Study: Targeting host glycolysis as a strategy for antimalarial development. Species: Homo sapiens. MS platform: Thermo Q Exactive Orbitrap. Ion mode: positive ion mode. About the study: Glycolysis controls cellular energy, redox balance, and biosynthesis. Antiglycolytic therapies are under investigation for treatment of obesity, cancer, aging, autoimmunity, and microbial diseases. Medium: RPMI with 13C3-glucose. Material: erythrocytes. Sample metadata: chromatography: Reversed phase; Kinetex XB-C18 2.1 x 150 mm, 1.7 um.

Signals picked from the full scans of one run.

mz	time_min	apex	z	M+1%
75.058	2.00	8.1e4	-	-
165.938	2.00	4.7e4	-	-
349.054	2.01	3.1e5	-	-
314.085	2.01	1.8e5	-	-
79.054	2.01	1.6e5	-	-
344.091	2.01	1.6e5	-	-
239.975	2.01	1.1e5	-	-
363.253	2.01	9.2e4	-	-
253.990	2.01	8.2e4	-	-
225.939	2.01	4.6e4	-	-
223.968	2.02	1.2e5	-	-
78.938	2.02	1.1e5	-	-
102.128	2.02	1.1e5	-	-
225.912	2.02	1.0e5	-	-
145.069	2.02	9.2e4	-	-
143.070	2.02	8.7e4	-	-
269.968	2.02	4.3e4	-	-
143.118	2.02	4.2e4	-	-
129.514	2.03	1.5e5	-	-
79.045	2.03	1.4e5	-	-
78.997	2.03	1.3e5	-	-
150.014	2.03	4.0e4	-	-
110.021	2.04	1.5e5	-	-
119.004	2.04	9.9e4	-	-
287.162	2.04	8.6e4	-	-
137.071	2.04	7.2e4	-	-
98.513	2.05	2.6e5	-	-
109.001	2.05	1.0e5	-	-
138.066	2.05	8.9e4	-	-
158.986	2.05	8.3e4	-	-
217.957	2.06	1.3e5	-	-
256.082	2.06	1.3e5	-	-
234.097	2.06	1.1e5	-	-
149.117	2.06	8.5e4	-	-
128.082	2.06	4.3e4	-	-
137.046	2.07	2.8e5	-	-
91.505	2.07	1.5e5	-	-
238.071	2.07	1.2e5	-	-
118.050	2.07	8.4e4	-	-
149.020	2.07	5.5e4	-	-
142.991	2.07	4.6e4	-	-
322.107	2.08	2.4e5	-	-
215.912	2.08	9.5e4	-	-
189.066	2.08	8.1e4	-	-
108.001	2.09	1.1e5	-	-
111.985	2.09	9.4e4	-	-
157.170	2.09	7.6e4	-	-
196.952	2.09	7.0e4	-	-
172.952	2.10	6.6e4	-	-
98.513	2.11	2.8e5	-	-
156.102	2.11	1.0e5	-	-
187.960	2.11	7.0e4	-	-
108.045	2.11	6.7e4	-	-
181.086	2.11	6.6e4	-	-
133.105	2.11	6.0e4	-	-
303.059	2.11	5.9e4	-	-
144.081	2.12	8.2e4	-	-
169.159	2.12	7.2e4	-	-
157.086	2.12	5.6e4	-	-
195.993	2.13	9.1e4	-	-
229.975	2.13	7.3e4	-	-
246.977	2.16	1.4e5	-	-
101.108	2.16	1.0e5	-	-
124.076	2.16	8.0e4	-	-
419.315	2.16	7.7e4	-	-
193.144	2.16	7.5e4	-	-
142.967	2.17	8.5e4	-	-
152.032	2.17	5.7e4	-	-
245.078	2.18	8.5e4	-	-
87.081	2.18	8.2e4	-	-
164.079	2.18	7.5e4	-	-
116.090	2.18	5.6e4	-	-
118.968	2.19	1.6e5	-	-
274.972	2.19	9.6e4	-	-
232.980	2.19	9.0e4	-	-
134.045	2.19	7.6e4	-	-
116.002	2.19	7.6e4	-	-
131.113	2.19	7.1e4	-	-
79.035	2.20	2.1e5	-	-
145.955	2.20	1.7e5	-	-
118.943	2.20	1.3e5	-	-
155.974	2.20	1.3e5	-	-
303.884	2.20	1.2e5	-	-
183.081	2.20	9.7e4	-	-
154.942	2.20	9.4e4	-	-
372.102	2.20	9.3e4	-	-
120.981	2.20	8.5e4	-	-
167.082	2.20	7.3e4	-	-
171.113	2.20	6.7e4	-	-
129.952	2.20	6.1e4	-	-
153.956	2.21	2.9e5	-	-
140.996	2.21	2.2e5	-	-
258.887	2.21	1.7e5	-	-
149.045	2.21	7.6e4	-	-
122.020	2.22	8.9e4	-	-
217.003	2.22	8.3e4	-	-
150.014	2.22	6.7e4	-	-
243.922	2.22	6.7e4	-	-
79.049	2.23	9.4e4	-	-
98.513	2.24	2.9e5	-	-
79.037	2.24	1.6e5	-	-
78.014	2.24	7.7e4	-	-
173.082	2.24	6.2e4	-	-
233.113	2.25	1.1e5	-	-
181.159	2.25	8.1e4	-	-
101.509	2.25	6.5e4	-	-
189.127	2.25	5.9e4	-	-
116.079	2.25	5.6e4	-	-
117.935	2.26	1.3e5	-	-
146.982	2.26	6.9e4	-	-
146.118	2.26	6.6e4	-	-
201.123	2.26	6.2e4	-	-
98.513	2.27	2.9e5	-	-
140.962	2.27	1.4e5	-	-
88.005	2.27	7.5e4	-	-
100.113	2.27	7.1e4	-	-
98.962	2.28	2.0e5	-	-
118.050	2.28	7.3e4	-	-
149.961	2.28	6.4e4	-	-
117.960	2.29	2.0e5	-	-
139.087	2.29	7.5e4	-	-
108.081	2.29	5.8e4	-	-
126.956	2.31	1.8e5	-	-
79.520	2.31	6.0e4	-	-
301.141	2.32	2.4e5	-	-
179.972	2.32	1.1e5	-	-
287.162	2.32	6.6e4	-	-
187.960	2.33	8.1e4	-	-
171.113	2.33	6.9e4	-	-
327.008	2.34	7.1e4	-	-
317.115	2.35	9.4e4	-	-
72.938	2.35	8.7e4	-	-
217.003	2.35	6.2e4	-	-
142.097	2.35	5.9e4	-	-
173.081	2.36	9.2e4	-	-
101.108	2.36	7.6e4	-	-
129.054	2.36	7.5e4	-	-
86.004	2.36	7.2e4	-	-
208.980	2.36	6.9e4	-	-
165.983	2.36	6.0e4	-	-
183.174	2.38	7.0e4	-	-
91.505	2.39	1.1e5	-	-
104.043	2.39	8.6e4	-	-
158.972	2.39	7.3e4	-	-
139.963	2.39	7.1e4	-	-
237.959	2.39	7.0e4	-	-
225.912	2.39	6.6e4	-	-
175.112	2.39	6.1e4	-	-
163.965	2.40	1.9e5	-	-
82.538	2.40	6.2e4	-	-
613.159	2.41	3.0e5	-	-
236.939	2.41	1.4e5	-	-
120.024	2.41	1.0e5	-	-
136.953	2.41	8.3e4	-	-
311.544	2.41	7.8e4	-	-
169.159	2.41	7.1e4	-	-
145.930	2.41	6.9e4	-	-
101.509	2.41	6.8e4	-	-
181.988	2.41	6.3e4	-	-
158.003	2.42	7.5e4	-	-
248.148	2.42	6.6e4	-	-
159.065	2.42	6.4e4	-	-
219.174	2.42	6.0e4	-	-
159.965	2.43	1.6e5	-	-
195.993	2.45	7.7e4	-	-
131.086	2.45	6.9e4	-	-
125.964	2.45	6.6e4	-	-
103.051	2.45	5.8e4	-	-
326.057	2.46	1.1e5	-	-
142.991	2.46	7.6e4	-	-
175.108	2.47	6.2e4	-	-
85.041	2.47	6.2e4	-	-
133.975	2.48	1.7e5	-	-
202.988	2.48	1.5e5	-	-
184.961	2.48	1.2e5	-	-
159.962	2.48	1.2e5	-	-
419.315	2.48	7.9e4	-	-
79.520	2.48	7.4e4	-	-
108.959	2.48	7.4e4	-	-
223.988	2.48	7.0e4	-	-
232.980	2.48	6.9e4	-	-
167.056	2.48	6.7e4	-	-
78.014	2.48	6.3e4	-	-
101.035	2.48	5.8e4	-	-
185.984	2.48	5.7e4	-	-
79.003	2.49	1.1e5	-	-
144.982	2.49	1.0e5	-	-
303.058	2.49	7.7e4	-	-
165.983	2.49	6.3e4	-	-
217.003	2.50	7.2e4	-	-
149.961	2.50	7.1e4	-	-
392.287	2.50	6.6e4	-	-
213.923	2.50	6.6e4	-	-
161.060	2.50	6.5e4	-	-
195.138	2.50	6.3e4	-	-
86.033	2.50	6.1e4	-	-
185.129	2.50	5.4e4	-	-
131.123	2.51	7.1e4	-	-
163.148	2.51	6.1e4	-	-
120.056	2.51	5.8e4	-	-
112.967	2.52	1.3e5	-	-
128.971	2.52	1.1e5	-	-
201.123	2.52	7.2e4	-	-
148.097	2.52	5.3e4	-	-
99.532	2.53	1.9e5	-	-
204.967	2.53	1.1e5	-	-
150.014	2.53	8.2e4	-	-
117.070	2.53	7.6e4	-	-
131.086	2.53	7.6e4	-	-
161.012	2.53	6.9e4	-	-
135.970	2.53	6.6e4	-	-
181.988	2.53	5.4e4	-	-
129.055	2.54	8.3e4	-	-
143.118	2.54	7.0e4	-	-
126.066	2.54	5.9e4	-	-
129.952	2.57	7.2e4	-	-
129.055	2.57	7.1e4	-	-
219.175	2.57	6.8e4	-	-
98.014	2.60	1.1e5	-	-
232.980	2.60	6.5e4	-	-
100.113	2.60	6.0e4	-	-
95.061	2.61	6.7e4	-	-
162.998	2.61	5.9e4	-	-
120.056	2.61	5.7e4	-	-
129.054	2.63	7.3e4	-	-
100.012	2.63	6.2e4	-	-
156.991	2.64	1.8e5	-	-
158.986	2.64	7.7e4	-	-
165.983	2.65	7.4e4	-	-
189.066	2.66	5.0e4	-	-
125.964	2.67	7.3e4	-	-
157.086	2.67	6.8e4	-	-
392.288	2.67	6.6e4	-	-
181.988	2.67	5.8e4	-	-
227.983	2.68	1.1e5	-	-
139.018	2.68	8.0e4	-	-
168.066	2.68	7.7e4	-	-
108.959	2.68	6.2e4	-	-
164.071	2.68	5.6e4	-	-
116.090	2.68	5.5e4	-	-
153.139	2.68	5.3e4	-	-
108.081	2.68	5.2e4	-	-
186.076	2.69	7.2e4	-	-
195.994	2.69	7.0e4	-	-
170.081	2.69	5.3e4	-	-
79.520	2.70	7.3e4	-	-
82.538	2.70	6.3e4	-	-
239.089	2.70	5.5e4	-	-
105.037	2.72	1.4e5	-	-
173.081	2.72	7.8e4	-	-
79.000	2.72	7.7e4	-	-
111.522	2.72	6.6e4	-	-
183.175	2.72	5.9e4	-	-
519.138	2.72	5.7e4	-	-
147.076	2.72	5.6e4	-	-
135.970	2.72	5.5e4	-	-
112.018	2.73	2.6e5	-	-
74.063	2.73	7.4e4	-	-
88.005	2.73	6.2e4	-	-
148.097	2.73	5.3e4	-	-
131.123	2.74	6.9e4	-	-
104.043	2.74	6.5e4	-	-
205.928	2.74	6.1e4	-	-
185.901	2.75	7.3e4	-	-
155.975	2.75	7.1e4	-	-
100.113	2.75	6.7e4	-	-
167.082	2.76	6.2e4	-	-
101.509	2.77	1.1e5	-	-
150.014	2.77	5.9e4	-	-
75.058	2.77	5.6e4	-	-
201.008	2.79	2.0e5	-	-
275.915	2.79	8.4e4	-	-
142.991	2.79	6.2e4	-	-
215.912	2.80	2.7e5	-	-
193.930	2.80	2.4e5	-	-
187.917	2.80	1.3e5	-	-
233.922	2.80	7.8e4	-	-
234.957	2.81	9.1e4	-	-
79.041	2.81	7.0e4	-	-
238.952	2.82	8.7e4	-	-
228.944	2.82	6.3e4	-	-
352.117	2.86	9.2e4	-	-
252.944	2.86	8.4e4	-	-
236.957	2.87	1.9e5	-	-
187.133	2.87	5.4e4	-	-
182.093	2.89	5.5e4	-	-
211.206	2.89	5.0e4	-	-
109.077	2.92	1.0e5	-	-
229.907	2.93	6.0e4	-	-
230.896	2.94	7.1e4	-	-
164.071	2.94	5.3e4	-	-
79.035	2.97	7.0e4	-	-
